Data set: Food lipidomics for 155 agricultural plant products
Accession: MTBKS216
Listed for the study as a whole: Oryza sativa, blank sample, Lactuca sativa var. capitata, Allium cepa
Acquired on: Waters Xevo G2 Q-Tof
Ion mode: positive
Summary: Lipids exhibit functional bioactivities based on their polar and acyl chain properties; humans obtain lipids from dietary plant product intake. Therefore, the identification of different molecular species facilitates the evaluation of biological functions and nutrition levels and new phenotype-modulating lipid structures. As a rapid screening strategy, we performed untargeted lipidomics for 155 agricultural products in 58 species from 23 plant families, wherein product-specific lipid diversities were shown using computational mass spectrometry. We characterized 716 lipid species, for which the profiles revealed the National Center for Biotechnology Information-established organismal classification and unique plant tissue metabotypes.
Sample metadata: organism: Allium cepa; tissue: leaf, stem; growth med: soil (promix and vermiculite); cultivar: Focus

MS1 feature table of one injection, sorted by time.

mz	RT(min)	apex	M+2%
967.848	8.68	9.6e2	-
1030.899	8.68	3.7e2	-
481.403	8.68	3.3e2	-
715.511	8.68	2.8e2	-
690.506	8.69	9.4e2	-
878.815	8.69	5.3e2	-
716.526	8.69	5.1e2	-
875.772	8.69	4.9e2	-
593.517	8.69	2.9e2	-
978.879	8.69	2.6e2	-
1039.699	8.70	1.1e3	-
147.933	8.70	1.0e3	-
583.504	8.70	6.7e2	-
897.813	8.70	6.2e2	-
688.497	8.70	5.3e2	-
384.329	8.70	5.3e2	-
706.654	8.70	4.7e2	-
784.566	8.70	3.5e2	-
766.652	8.70	3.0e2	-
1221.056	8.70	2.9e2	-
365.320	8.71	1.3e3	-
611.540	8.71	7.8e2	-
255.209	8.71	4.2e2	-
565.493	8.71	3.4e2	-
707.638	8.71	2.7e2	-
758.569	8.71	9.5e2	-
872.592	8.71	9.3e2	-
1020.869	8.71	5.9e2	-
392.286	8.71	4.0e2	-
802.757	8.71	3.8e2	-
129.101	8.71	3.6e2	-
756.552	8.71	2.9e2	-
383.332	8.73	1.3e3	-
1039.715	8.73	1.0e3	-
888.820	8.73	9.3e2	-
865.793	8.73	8.9e2	-
826.756	8.73	8.6e2	-
338.346	8.73	2.6e2	-
1021.887	8.74	7.8e2	-
369.356	8.74	3.5e2	-
149.023	8.75	8.4e2	-
1279.351	8.75	6.6e2	-
888.798	8.75	6.6e2	-
188.957	8.75	6.4e2	-
782.561	8.75	5.9e2	-
748.608	8.75	4.0e2	-
852.808	8.77	8.8e2	-
188.960	8.77	7.0e2	-
279.159	8.77	3.5e2	-
838.810	8.77	3.5e2	-
714.533	8.77	3.1e2	-
712.677	8.77	1.2e3	-
852.797	8.77	1.2e3	-
872.578	8.77	1.1e3	-
171.146	8.77	4.3e2	-
853.790	8.77	3.9e2	-
1036.898	8.77	3.7e2	-
780.556	8.77	3.5e2	-
691.689	8.77	2.9e2	-
938.827	8.77	2.9e2	-
111.091	8.77	2.8e2	-
1277.347	8.78	5.9e2	-
1055.682	8.78	4.8e2	-
895.535	8.78	4.3e2	-
1278.364	8.79	7.7e2	-
759.558	8.79	3.7e2	-
1277.382	8.79	3.4e2	-
1021.840	8.79	3.4e2	-
1008.862	8.79	3.3e2	-
879.828	8.79	2.8e2	-
891.811	8.80	1.2e3	-
1007.837	8.80	6.6e2	-
748.614	8.80	5.2e2	-
129.100	8.80	3.6e2	-
1055.706	8.80	6.5e2	-
932.774	8.80	6.0e2	-
1054.684	8.80	3.8e2	-
996.857	8.80	3.7e2	-
931.756	8.80	3.3e2	-
1056.680	8.80	2.9e2	-
1262.079	8.80	2.9e2	-
970.775	8.80	2.9e2	-
171.151	8.80	2.6e2	-
171.138	8.80	2.6e2	-
1005.851	8.81	1.5e3	-
929.824	8.81	6.0e2	-
893.821	8.81	4.5e2	-
678.610	8.81	3.8e2	-
679.609	8.81	3.6e2	-
1065.899	8.81	3.0e2	-
947.757	8.81	2.9e2	-
1022.891	8.82	9.5e2	102
968.834	8.82	7.0e2	-
855.737	8.82	6.7e2	-
688.483	8.82	4.5e2	-
1279.378	8.82	3.4e2	-
708.718	8.82	1.0e3	-
950.844	8.82	6.6e2	-
1006.877	8.82	6.5e2	-
712.683	8.82	5.7e2	-
953.832	8.82	5.0e2	-
873.574	8.82	4.6e2	-
706.722	8.82	3.5e2	-
199.171	8.82	3.1e2	-
907.533	8.82	2.7e2	-
756.534	8.83	7.3e2	-
692.698	8.83	6.5e2	-
111.094	8.83	4.6e2	-
880.817	8.83	2.7e2	-
838.779	8.83	8.4e2	-
917.847	8.83	8.1e2	-
1025.879	8.83	6.8e2	-
835.702	8.83	3.4e2	-
170.128	8.84	1.0e3	-
758.562	8.84	9.0e2	-
690.515	8.84	7.8e2	-
749.625	8.84	7.2e2	-
545.514	8.84	6.4e2	-
782.564	8.84	5.8e2	50
954.838	8.84	4.5e2	-
893.551	8.84	5.8e2	-
129.103	8.84	4.3e2	-
777.778	8.84	3.5e2	-
279.155	8.84	3.2e2	-
879.807	8.84	7.3e2	-
952.831	8.84	4.0e2	-
920.822	8.84	2.6e2	-
736.745	8.85	1.2e3	-
190.959	8.85	9.0e2	-
719.727	8.85	8.9e2	-
1218.393	8.85	4.5e2	-
758.577	8.85	8.1e2	-
705.703	8.85	7.8e2	-
719.704	8.85	6.3e2	-
920.840	8.85	5.0e2	-
709.725	8.85	4.7e2	-
169.129	8.85	3.6e2	-
167.036	8.85	3.3e2	-
1219.362	8.85	3.3e2	-
692.713	8.85	2.9e2	-
1053.666	8.85	2.8e2	-
149.933	8.86	6.9e2	-
720.716	8.86	5.1e2	-
704.632	8.86	5.0e2	-
864.809	8.86	3.2e2	-
147.931	8.86	9.8e2	-
1024.861	8.86	6.2e2	-
690.493	8.86	5.9e2	-
171.146	8.86	5.6e2	-
720.732	8.86	4.3e2	-
392.288	8.86	4.1e2	-
716.522	8.86	4.1e2	-
895.542	8.86	3.6e2	-
992.882	8.86	3.5e2	-
763.769	8.86	2.6e2	-
698.681	8.87	6.3e2	-
777.798	8.87	3.7e2	-
427.378	8.87	3.4e2	-
209.083	8.87	2.6e2	-
722.736	8.87	9.1e2	-
1216.390	8.87	5.3e2	-
1221.056	8.87	4.6e2	-
889.797	8.87	4.2e2	-
778.773	8.87	3.5e2	-
191.182	8.87	2.7e2	-
788.729	8.88	5.2e2	-
882.747	8.88	4.2e2	-
897.740	8.88	3.7e2	-
698.665	8.88	3.1e2	-
129.102	8.89	4.9e2	-
889.822	8.89	3.1e2	-
946.839	8.89	3.1e2	-
838.788	8.90	1.3e3	27
894.547	8.90	5.5e2	-
993.877	8.90	3.2e2	-
171.151	8.90	3.1e2	-
705.645	8.91	2.8e2	-
838.802	8.92	1.2e3	-
722.745	8.92	9.0e2	-
965.855	8.92	4.7e2	-
881.753	8.93	1.1e3	-
903.785	8.93	1.0e3	-
954.865	8.94	4.6e2	-
759.585	8.94	3.2e2	-
118.085	8.94	2.9e2	-
836.715	8.94	2.9e2	-
706.731	8.94	2.8e2	-
149.022	8.95	9.1e2	-
964.831	8.95	8.8e2	-
719.658	8.95	4.1e2	-
803.736	8.95	6.1e2	-
831.779	8.95	5.6e2	-
370.353	8.95	5.1e2	-
1006.883	8.95	3.1e2	-
691.497	8.95	2.9e2	-
207.157	8.95	2.7e2	-
537.445	8.95	6.3e2	-
879.820	8.95	6.1e2	-
782.566	8.95	5.3e2	-
688.490	8.95	5.2e2	-
171.149	8.95	4.8e2	-
930.827	8.95	3.2e2	-
978.873	8.95	2.7e2	-
952.835	8.96	1.1e3	-
944.865	8.96	8.7e2	-
188.960	8.96	8.7e2	-
167.032	8.96	5.5e2	-
1221.067	8.96	2.6e2	-
864.790	8.96	1.1e3	-
978.828	8.96	5.1e2	-
736.756	8.96	4.6e2	-
369.350	8.97	1.5e3	-
398.383	8.97	8.5e2	-
839.795	8.97	8.0e2	-
1368.226	8.97	5.0e2	-
697.585	8.97	3.6e2	-
297.254	8.97	3.2e2	-
792.742	8.97	3.1e2	-
733.661	8.97	6.0e2	-
423.397	8.97	5.4e2	-
691.512	8.97	4.3e2	-
835.713	8.97	4.1e2	-
784.568	8.97	3.5e2	-
279.156	8.97	2.7e2	-
838.772	8.98	1.1e3	-
675.605	8.98	3.6e2	-
562.530	8.98	2.9e2	-
547.513	8.99	5.7e2	-
944.847	8.99	5.0e2	-
716.524	8.99	4.9e2	-
953.835	8.99	3.7e2	-
831.768	8.99	1.1e3	24
338.341	8.99	4.6e2	-
880.621	8.99	4.4e2	-
279.165	8.99	4.3e2	-
781.516	8.99	4.3e2	-
697.489	8.99	2.6e2	-
698.573	9.00	5.3e2	-
881.597	9.00	5.1e2	-
1022.923	9.00	4.9e2	-
733.644	9.00	4.1e2	-
171.150	9.00	3.3e2	-
1367.229	9.00	6.2e2	-
663.607	9.00	3.4e2	-
941.858	9.00	3.4e2	-
979.832	9.00	3.2e2	-
149.921	9.00	3.0e2	-
538.435	9.00	2.9e2	-
666.608	9.02	9.0e2	-
369.352	9.02	7.0e2	-
943.836	9.02	4.8e2	-
758.556	9.02	4.0e2	-
734.694	9.02	2.7e2	-
864.807	9.03	1.3e3	-
1382.251	9.03	6.0e2	-
978.815	9.03	5.9e2	-
1024.906	9.03	4.0e2	-
756.558	9.03	2.8e2	-
1381.231	9.03	6.9e2	-
690.495	9.03	4.9e2	-
747.666	9.03	4.7e2	-
1032.824	9.03	4.0e2	-
940.828	9.03	3.6e2	-
907.770	9.03	3.4e2	-
1023.929	9.04	5.9e2	-
712.479	9.04	5.8e2	-
1033.824	9.04	4.2e2	-
392.287	9.04	4.2e2	-
995.860	9.04	3.7e2	-
411.385	9.04	3.4e2	-
1023.894	9.04	1.1e3	-
190.958	9.04	7.0e2	-
758.592	9.04	5.1e2	-
905.829	9.04	4.6e2	-
894.541	9.04	3.7e2	-
167.036	9.04	3.6e2	-
783.571	9.04	3.0e2	-
987.860	9.05	4.6e2	-
111.092	9.05	2.8e2	-
1063.918	9.05	2.8e2	-
790.772	9.05	4.9e2	-
852.798	9.05	4.7e2	-
1381.263	9.05	4.3e2	-
893.557	9.05	3.9e2	-
1395.273	9.05	3.2e2	-
873.594	9.05	3.1e2	-
782.574	9.06	5.5e2	-
810.789	9.06	3.5e2	-
727.589	9.06	3.1e2	-
1250.084	9.06	2.6e2	-
536.435	9.06	1.4e3	-
170.129	9.06	1.2e3	-
1022.909	9.06	8.6e2	-
396.376	9.06	6.6e2	-
129.103	9.06	3.5e2	-
716.525	9.06	3.0e2	-
1397.250	9.06	2.9e2	-
139.047	9.06	2.8e2	-
723.750	9.07	2.7e2	-
890.814	9.07	5.9e2	-
411.397	9.07	5.4e2	-
118.087	9.07	4.8e2	-
891.804	9.07	3.9e2	-
852.813	9.07	3.9e2	-
191.181	9.07	2.8e2	-
207.158	9.08	6.9e2	-
748.690	9.08	4.3e2	-
740.727	9.08	3.8e2	-
866.807	9.08	2.8e2	-
931.861	9.09	6.3e2	-
795.532	9.09	3.3e2	-
893.527	9.10	5.8e2	-
891.823	9.10	3.3e2	-
933.782	9.10	5.0e2	-
736.763	9.11	9.1e2	-
971.884	9.11	4.9e2	-
934.792	9.11	4.8e2	-
872.623	9.11	3.4e2	-
931.841	9.13	9.3e2	-
691.510	9.13	5.7e2	-
737.755	9.14	5.4e2	-
1353.361	9.14	4.1e2	-
758.548	9.15	6.5e2	-
736.743	9.15	6.3e2	-
1350.394	9.15	3.9e2	-
759.582	9.15	3.3e2	-
983.823	9.16	5.6e2	-
1109.961	9.16	4.9e2	-
1350.361	9.16	4.8e2	-
715.518	9.16	4.4e2	-
1066.918	9.16	3.8e2	-
1008.911	9.16	2.6e2	-
740.715	9.17	1.0e3	-
1108.972	9.17	4.9e2	-
1095.932	9.17	4.1e2	-
999.798	9.17	4.0e2	-
1049.917	9.17	3.8e2	-
923.863	9.17	3.2e2	-
740.687	9.18	5.8e2	-
1108.914	9.18	4.6e2	-
835.714	9.18	4.5e2	-
982.861	9.18	4.2e2	-
392.285	9.18	3.4e2	-
383.361	9.19	6.7e2	-
1007.864	9.19	5.5e2	-
147.934	9.19	5.2e2	-
919.648	9.19	4.5e2	-
871.786	9.19	4.3e2	-
784.581	9.19	3.3e2	-
383.327	9.19	3.1e2	-
171.148	9.19	3.0e2	-
852.801	9.21	1.3e3	-
714.504	9.21	6.6e2	-
1049.901	9.21	3.5e2	-
536.446	9.22	1.0e3	-
1083.703	9.22	8.0e2	33
383.368	9.22	7.0e2	-
998.799	9.22	5.7e2	-
872.817	9.22	4.2e2	-
1023.881	9.22	3.7e2	-
1013.768	9.22	3.0e2	-
365.324	9.22	2.6e2	-
1083.735	9.23	9.0e2	-
873.568	9.23	3.5e2	-
680.644	9.23	3.3e2	-
996.869	9.24	6.4e2	-
997.831	9.24	4.3e2	-
1062.866	9.24	3.9e2	-
728.743	9.24	3.5e2	-
1036.881	9.25	1.1e3	-
832.794	9.25	5.9e2	-
1081.695	9.26	1.3e3	-
1082.725	9.26	8.4e2	-
1084.736	9.26	6.4e2	-
207.158	9.26	4.0e2	-
610.648	9.27	6.8e2	-
893.528	9.27	5.7e2	-
976.818	9.27	4.9e2	-
427.381	9.27	3.5e2	-
575.518	9.27	2.8e2	-
129.105	9.28	5.2e2	-
241.203	9.28	3.1e2	-
111.094	9.28	2.7e2	-
1081.718	9.29	6.6e2	-
740.713	9.29	6.1e2	-
992.648	9.29	3.1e2	-
872.559	9.30	5.8e2	-
758.566	9.31	1.2e3	-
716.515	9.31	4.2e2	-
892.537	9.31	3.6e2	-
871.771	9.31	3.0e2	-
1035.862	9.32	4.7e2	-
780.562	9.32	3.4e2	-
199.171	9.32	3.3e2	-
756.553	9.32	3.0e2	-
747.620	9.33	5.2e2	-
688.488	9.34	6.8e2	-
894.552	9.34	5.7e2	-
747.736	9.34	3.9e2	-
867.826	9.34	3.1e2	-
